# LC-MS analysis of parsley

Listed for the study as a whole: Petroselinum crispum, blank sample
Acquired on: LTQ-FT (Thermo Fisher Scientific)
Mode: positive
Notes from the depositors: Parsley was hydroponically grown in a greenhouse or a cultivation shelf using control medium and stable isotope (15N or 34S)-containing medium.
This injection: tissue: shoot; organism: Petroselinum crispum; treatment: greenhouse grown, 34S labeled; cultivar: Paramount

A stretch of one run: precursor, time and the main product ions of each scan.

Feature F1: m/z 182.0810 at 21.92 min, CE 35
165.0546,100
136.0757,13

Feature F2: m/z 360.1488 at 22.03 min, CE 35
325.1133,100
315.7179,41
289.0903,25
185.0377,23
270.1090,23
347.8314,22
289.0453,22
253.8385,21
101.9324,19
93.9212,19
113.1086,18
242.0802,17
185.0134,16
151.9671,15
152.1648,15
347.8601,15
325.0093,15
185.0522,14
132.1356,14
92.8581,14
309.8147,14
152.1537,13

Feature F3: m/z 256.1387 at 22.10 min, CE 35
239.1127,100

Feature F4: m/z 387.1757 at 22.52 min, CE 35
381.0629,100
312.1599,94
315.7218,75
97.0126,63
125.0530,61
193.9124,61
276.2522,56
148.0783,54
125.0416,51
338.0381,48
118.1351,46
102.9113,44
97.0209,44
276.3016,43
292.7128,43
337.9228,41
125.0333,41
276.3324,39
193.8850,39
97.0100,37

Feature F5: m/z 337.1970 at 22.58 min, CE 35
206.1023,100
331.2628,33
101.0373,25
282.9377,25
163.8623,22
161.0027,21
323.2580,21
175.0276,21
206.1204,20
224.2457,20
221.9812,19
323.2173,19
323.1337,18
95.9555,18
309.0438,17
128.9957,16
145.9471,16
95.9578,16
117.1334,15
162.8257,15
224.2113,15
91.9934,15

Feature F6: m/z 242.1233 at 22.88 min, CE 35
196.0971,100
92.0448,21
169.2150,20
81.1066,19
84.9935,19
196.0645,18
229.0680,18
62.9359,18
99.9471,17
205.8083,17
175.1138,17
92.0500,16
174.9075,15
196.1195,15
57.9354,15
175.0751,15
85.1206,15
112.8768,14
105.9745,14
229.1306,14
110.1411,13
175.0933,13

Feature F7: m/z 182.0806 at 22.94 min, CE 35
165.0547,100
136.0758,14

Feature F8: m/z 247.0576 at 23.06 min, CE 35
109.0540,100
90.9251,89
227.0650,81
153.8246,67
98.9075,66
67.8902,59
175.1437,58
98.9165,57
150.1436,50
92.0892,50
84.1053,48
104.1233,48
179.8076,48
171.8182,46
76.0072,46
172.2228,45
144.0914,45
155.8466,45
96.8709,45
84.1160,44
84.0967,43
155.8263,42

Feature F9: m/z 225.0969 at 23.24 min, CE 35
207.0324,100
209.0291,34
165.0547,10
197.7744,9
147.1926,8
84.8966,7
207.0852,7
205.8161,6
67.9099,6
211.0079,6
149.1906,6
220.7905,5
205.8728,5
76.0752,5
99.9227,5
58.0554,5
120.9304,5
142.9255,5
133.0277,5
205.8659,5
72.8935,5
52.9759,5

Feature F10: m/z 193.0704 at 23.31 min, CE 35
71.0701,100
144.0170,81
144.9440,80
157.0495,78
120.1540,74
71.0607,71
75.0470,63
183.9831,60
71.0681,59
182.8961,58
183.9562,57
120.1423,57
162.2074,56
98.8956,53
120.1474,53
144.0430,52
103.9645,51
56.8964,51
108.8968,50
64.9910,50
52.0118,49
183.9494,49

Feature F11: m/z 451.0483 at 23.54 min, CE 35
182.0813,100
315.7279,62
235.1173,36
215.0039,30
357.4169,22
133.1209,21
427.2049,20
295.9007,20
342.8303,19
406.0534,19
365.2848,19
282.1083,16
358.7709,16
357.2321,15
299.9391,15
214.9737,15
334.4117,15
406.0146,14
342.7747,14
426.9294,14
357.1625,14
442.3553,13

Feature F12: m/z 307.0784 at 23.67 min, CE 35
130.0499,100
184.1724,70
71.9985,54
70.0642,46
235.1247,45
245.2870,45
76.8985,38
160.8085,38
235.1142,34
70.0657,34
237.2699,32
221.1919,32
127.8349,29

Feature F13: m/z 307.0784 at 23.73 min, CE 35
86.9003,100
276.2627,90
155.2046,66
92.9781,55
163.0466,51
155.1944,47
95.9219,46
195.0923,46
91.8889,45
94.0996,40
159.1276,40
195.0675,40
104.9497,38
163.0357,37
128.8903,37
163.0205,36
225.2844,36
92.9727,36
300.0619,36

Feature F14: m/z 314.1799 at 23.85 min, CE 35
269.1230,100
297.1184,20
279.1086,14
220.7884,11
144.8200,8
83.1066,7
251.1138,7
204.2093,7
229.7854,6
304.1333,6
158.8032,6
126.8831,6
251.1528,6
251.1644,5
87.8786,5
144.8159,5
220.7494,5
229.7473,5
181.9442,5
249.1680,5
91.9954,5
83.1102,5

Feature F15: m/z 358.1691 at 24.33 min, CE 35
295.1017,100
196.0971,75
259.0805,50
315.7130,41
317.6861,24
196.0612,22
126.9647,21
171.7921,21
238.0283,19
313.0230,19
216.9599,19
184.9458,17
126.9703,15
277.3192,15
125.8706,14
313.1211,13
124.0133,12
103.9035,12

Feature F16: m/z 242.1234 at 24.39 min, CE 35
196.0969,100
224.0552,21
196.0606,17
197.0999,16
144.1020,10

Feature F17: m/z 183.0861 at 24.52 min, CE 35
166.0580,100
141.9586,91
165.0548,43
138.9721,20
137.0787,18
74.0541,12
172.8401,12
122.9117,11
63.9828,10
54.0774,9
54.9949,9
165.0377,8
63.9814,8
74.0517,8
145.0992,8
179.8179,7
145.1039,7
145.0816,7
141.9805,7
66.0430,7
54.0788,7
89.9209,7

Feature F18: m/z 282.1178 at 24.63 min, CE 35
265.0193,100
227.7844,40
65.0243,29
167.8081,28
84.8882,27
84.8976,25
107.9131,24
207.0328,23
84.8825,22
207.0223,21
108.1326,21
66.8960,19
272.2657,19
133.8410,18
206.9406,18
107.9169,18
107.9186,18
71.9092,18
272.2457,17
133.8546,16
84.8795,16

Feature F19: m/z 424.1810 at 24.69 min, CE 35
262.0549,100
306.0398,15
409.2576,9
227.0923,8

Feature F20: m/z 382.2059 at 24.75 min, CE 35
132.1020,100
315.7129,19
223.2355,13
123.9156,12
334.8643,12
324.3378,10
254.9153,10
273.9265,9
123.9093,9
219.1200,8
258.0590,8
149.8217,8
274.0133,8
274.0343,8
258.1302,8
370.2636,7
223.2624,7
219.1030,7

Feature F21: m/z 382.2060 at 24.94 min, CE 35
315.7242,100
222.8099,33
257.0088,32
189.8942,26
145.1650,26
315.7013,25
316.7166,25
256.9849,24
132.0639,24
132.0544,24
334.8798,23
272.9851,23
316.7304,22

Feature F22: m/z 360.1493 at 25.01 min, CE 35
315.7193,100
171.9671,49
220.1443,48
144.9301,38
85.9227,34
107.9208,34
297.3289,32
171.9934,32
196.7862,30
356.3683,30
334.8829,29

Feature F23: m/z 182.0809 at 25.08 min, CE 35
165.0544,100
136.0756,15
182.0811,11

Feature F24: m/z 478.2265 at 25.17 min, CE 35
182.0813,100
297.1548,29
165.0549,18
315.7230,11
442.2393,5
474.3911,5
144.9137,4
461.4785,4

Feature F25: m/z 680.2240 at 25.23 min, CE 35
409.2648,100
251.1432,61
315.7226,52
276.2563,50
495.9404,36
505.3283,34
412.4199,33
341.8946,32
581.3491,31
495.8434,30
281.0151,28
649.6428,28
640.1630,27
495.7154,26
276.1710,26
276.0782,25
319.7357,24
650.1725,24
676.4426,23
622.9214,23
649.9031,23
604.2653,22

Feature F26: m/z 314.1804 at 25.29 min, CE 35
297.1178,100
180.0871,80
230.2077,69
286.3112,67
89.0219,47
143.8378,47
312.3233,44
218.1611,44
117.9894,42
287.2919,34
135.0468,33
200.8224,33
254.8209,30
82.8945,29
232.8865,28
232.9066,27
82.8997,27
135.0352,27
287.3533,26
97.0980,26
264.3286,26
80.9398,26

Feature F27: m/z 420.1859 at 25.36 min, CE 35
182.0815,100
165.0543,11
315.7143,11
394.4590,6
263.2416,6
193.0632,5
207.2427,5
326.9078,4

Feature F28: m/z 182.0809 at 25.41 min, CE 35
166.0580,100
165.0770,12
137.0789,11
165.0551,10
94.1121,8
72.9592,8
163.8575,5
137.9875,5
69.0086,4
81.0631,4
163.8678,4
138.9717,4
165.0368,4
99.9714,4
58.0767,4
138.9897,4
69.0019,4

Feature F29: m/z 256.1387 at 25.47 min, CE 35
210.0764,100
240.2225,42
184.1599,41
210.8240,38
145.1293,33
137.8507,31
184.1328,31
145.1129,30
87.9627,29
81.1100,27
206.8687,27
151.9507,25
237.9050,25
151.9687,25
75.0735,24
87.9552,24
210.8051,24
162.1448,23
95.0482,22
231.9823,21
87.9589,21
210.8530,21

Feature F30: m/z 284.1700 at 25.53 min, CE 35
242.1136,100
249.0971,72
247.2418,52
265.2526,47
171.0767,46
249.0608,45
152.0570,44
231.0495,38
239.1499,32
102.1270,23
104.1127,21
158.8595,20
104.1032,18
249.0836,18
90.1148,18
99.8683,16
249.0233,16
102.1293,15
259.3021,15
90.1243,15
125.9876,14
168.8053,14

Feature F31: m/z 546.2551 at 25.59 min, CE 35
409.2602,100
334.8260,36
194.0705,34
189.1918,34
393.0166,32
181.0524,32
382.9627,30
382.9283,29
393.1041,27
525.8926,25
526.2781,25
378.8262,24
378.8871,24
179.9128,23

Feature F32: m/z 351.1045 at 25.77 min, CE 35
129.0519,100
280.2135,87
337.6999,70
163.8105,68
230.2936,61
337.7276,59
90.9789,57
157.1542,57
118.9277,56
223.7992,56
157.1372,52
163.8033,52
230.2600,49
115.9937,49
118.9198,48
251.1110,46
223.7579,44
251.0939,44
120.9609,43
118.9315,41

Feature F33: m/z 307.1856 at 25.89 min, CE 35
251.1400,100
160.8858,79
175.9591,67
190.8544,59
166.1123,49
151.1806,46
74.0861,46
74.0808,38
83.0292,38
166.1985,35

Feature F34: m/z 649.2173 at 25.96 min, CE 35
409.2722,100
315.7248,66
358.0840,55
172.1673,53
526.3983,42
501.6611,37
454.1323,34
433.3518,33
454.2761,33
297.8119,32
306.1045,31
383.4276,30
526.4880,28
581.6667,28
469.8240,27
397.7101,26
552.6609,25

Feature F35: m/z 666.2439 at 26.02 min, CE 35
409.2805,100
394.6677,82
400.0321,75
440.3359,75
381.0556,68
588.9802,51
492.0476,50
589.0583,46
649.1026,44
457.8247,44
588.7865,44
480.3903,44
307.7982,43
651.4501,43
307.9331,41
649.2123,40
581.2968,40
456.8099,40
253.1630,40
416.9774,38
651.7286,38
581.8997,37

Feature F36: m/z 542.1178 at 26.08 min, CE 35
338.0446,100
413.0769,70
310.0497,11
233.0395,5
321.0182,4

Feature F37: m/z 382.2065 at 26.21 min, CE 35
315.7393,100
240.2389,61
95.1205,47
334.9226,47
179.8158,45
147.9703,43
155.1397,37
181.2232,35
95.1158,35
304.8790,34
303.9973,33
147.9852,32
304.7641,32
312.3871,31
304.0245,29
148.0062,28
179.7909,28
213.2011,27
304.7332,27
155.1494,27
177.0478,26

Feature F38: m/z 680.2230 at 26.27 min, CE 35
365.1086,100
409.2858,54
381.0596,46
473.1493,38
663.2008,35
255.0497,34
315.7361,24
303.1774,22
381.0911,21
526.4807,20
387.4418,17
502.9033,15
502.7095,14
381.2337,14
613.4104,14
373.3530,13
608.1225,12
552.2689,12
336.3396,12
613.3218,12
387.7975,12
639.6593,11

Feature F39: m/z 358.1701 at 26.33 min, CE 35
151.0966,100
313.1496,28

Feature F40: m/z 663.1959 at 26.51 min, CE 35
230.2219,100
381.0453,91
526.6456,84
252.8174,80
381.1171,74
552.0576,69
251.1496,68
381.0749,68
315.7302,66
265.8954,63
359.0360,58
405.0222,56
361.0769,55
618.4626,54
315.7111,53
404.9069,51
359.1515,49
361.1350,46

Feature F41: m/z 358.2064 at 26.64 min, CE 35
151.0966,100
313.1495,27

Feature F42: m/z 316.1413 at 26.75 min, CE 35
298.0909,100
297.1082,88
168.0166,73
98.0099,65
124.8484,54
112.9971,54
120.1169,49
270.0192,46
165.1390,45
120.1012,43
129.8934,41
233.8813,40
79.0858,39
124.8314,37
309.9288,37
165.8474,36
113.0042,35
233.9020,34
313.7379,33
269.9585,33
238.7629,32
119.1313,31

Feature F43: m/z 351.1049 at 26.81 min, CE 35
214.2495,100
334.8990,73
301.7106,71
281.1480,69
107.0612,68
303.3541,67
343.8413,66
281.1871,62
301.6921,61
105.0419,58
106.1263,57
139.9915,57
343.9785,57
128.1436,56
344.0034,53
86.0239,53
143.8197,53
128.1532,51
139.9861,50
253.0468,48
243.9252,46
253.0300,46

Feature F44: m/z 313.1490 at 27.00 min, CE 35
217.1429,100
144.1817,67
213.8733,62
176.8439,60
199.1643,56
269.9087,54
213.8399,54
199.1599,53
157.1326,51
269.9759,50
176.8623,49
144.1486,49
176.8825,48
144.1849,48
269.8706,48
270.3201,47
119.0134,46
270.0224,46
213.8205,46
176.8714,43
144.1697,43

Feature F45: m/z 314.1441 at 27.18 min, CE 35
297.1182,100
135.0654,11

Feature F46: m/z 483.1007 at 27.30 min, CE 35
354.0592,100
409.2680,6

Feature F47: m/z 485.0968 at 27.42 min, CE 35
356.0547,100
409.2523,16
315.7195,15
327.7244,12
263.0935,9
432.6853,7
159.1477,7
369.9345,7
396.4280,6
424.8051,6
159.1647,6
293.6886,6
251.1066,6
369.2992,6
251.0928,6
171.8447,6
355.8193,6
352.9476,5
424.4971,5
356.3744,5
424.7173,5
369.9737,5

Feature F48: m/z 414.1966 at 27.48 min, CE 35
207.1632,100
247.0755,96
334.8629,90
216.8304,90
315.7109,89
360.4121,76
317.1674,72
139.1185,70
323.3448,67
136.1147,66
134.0884,65
316.7635,62
184.0391,60
216.8129,59
359.3511,56
174.9080,55
380.8905,54
262.2592,53
177.9842,53
152.1063,52
274.2612,52
201.0970,52

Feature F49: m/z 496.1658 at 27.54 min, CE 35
321.0820,100
356.1193,35
339.0926,33
267.0872,21
409.2674,16
303.1090,15
319.1371,10
163.8919,10
381.0343,9
263.0974,9
162.0818,9
228.0262,7
175.0436,7
230.2160,6
381.1314,6
480.3473,6
349.0566,6
187.2190,6
299.1503,6
172.1089,5
319.0793,5
356.0336,5

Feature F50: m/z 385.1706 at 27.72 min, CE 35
315.7278,100
290.9861,55
362.2323,51
95.8694,49
291.0308,48
219.8981,45
96.9812,45
95.8589,44
318.7841,43
219.8623,36
144.8731,36
184.9861,36
311.1540,34
163.8153,33
118.1022,32
267.8683,31

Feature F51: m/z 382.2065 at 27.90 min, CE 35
253.1018,100
293.1386,47
236.0755,35
329.1599,13
307.1127,9
167.1068,9
218.0647,5
347.1697,5

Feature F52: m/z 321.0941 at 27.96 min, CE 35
236.1393,100

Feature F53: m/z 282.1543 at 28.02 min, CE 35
199.9770,100
265.1272,72
246.1601,68
97.8696,60
270.2197,60
198.0795,57
270.1836,55
85.9706,53
223.0620,53
220.8636,51
165.8997,50
140.0996,49
165.8873,48
102.1400,47
225.8619,46
225.8744,46
163.8539,46
177.1834,45
85.9676,45
138.0867,45
163.8429,42
71.8904,40

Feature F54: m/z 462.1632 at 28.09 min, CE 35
460.4345,100
442.0506,58
251.0957,57
416.0647,53
190.8259,50
393.9641,49
391.1018,49
391.7472,44
416.4163,44
166.9652,39
144.8403,36
152.1858,33
441.8427,33
416.3202,32
394.0873,31
251.0715,30
394.0012,30
391.8118,30
394.0422,30
416.2316,29
401.6596,29

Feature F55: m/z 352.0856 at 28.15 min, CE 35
190.0334,100
172.0230,9

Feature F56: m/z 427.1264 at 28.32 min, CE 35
409.2389,100
261.1409,51
156.8231,45
239.1279,37
239.0719,36
219.1715,36
309.8224,36
326.9079,32
340.1098,31
141.0083,31
329.3751,28
173.0143,27
340.0109,26
326.8308,26
160.9344,26
172.9764,26
326.8571,26
326.8131,26
356.3018,25
300.8901,24
219.1130,24
140.9975,24

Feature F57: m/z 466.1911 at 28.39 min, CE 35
315.7177,100
240.2193,64
162.7938,49
130.9972,46
341.8994,41
138.0542,38
262.2508,36
245.8003,35
157.0098,35
275.3094,35
442.0851,34
403.1243,33
162.8290,33
378.7563,32
130.1146,32
172.1568,30
131.8926,29
320.1953,29
320.2308,29
138.0508,28
130.0915,27
263.7901,27

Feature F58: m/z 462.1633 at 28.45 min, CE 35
286.1395,100
315.7166,92
263.0963,85
129.0419,67
190.0016,63
306.9430,60
261.8220,53
376.4552,50
231.8622,49
160.1520,49
307.0856,48
458.0713,48
307.0241,48
431.9390,47
455.7945,45
263.1590,44
129.0197,44
188.0396,43
264.7289,43
334.8224,43
268.3317,43
211.1934,42

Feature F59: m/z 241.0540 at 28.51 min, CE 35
223.0437,100

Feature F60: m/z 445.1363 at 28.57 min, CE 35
195.1230,100
409.2714,20
416.9700,13
283.1025,13
236.1281,12
283.0132,11
157.1119,11
234.8344,10
426.8925,9
199.0191,8
357.3898,8
286.0085,7
417.4284,7
357.4236,7
285.9442,6
283.1199,6
164.0511,6
362.3928,6
187.2363,6
426.8200,6
163.1779,5

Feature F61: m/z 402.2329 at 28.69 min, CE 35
195.1227,100

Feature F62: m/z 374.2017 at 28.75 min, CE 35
195.1227,100
92.0383,18
126.0782,15
160.0199,13
178.9550,12
126.0942,11
334.7516,10
160.0035,9
356.3864,9
356.2869,9
260.7219,9
359.9136,8
178.9895,8
359.9460,8
251.0489,8
323.9047,8

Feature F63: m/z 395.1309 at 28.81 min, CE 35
315.7291,100
229.7467,87
218.0127,64
180.2275,61
232.7635,57
255.0568,57
102.9031,51
239.0491,49
315.6959,47
180.2198,46
205.1472,44
217.9413,44
118.9425,43
255.1559,43
238.9523,41
239.0078,40
118.9460,39
102.9099,38
238.9830,38
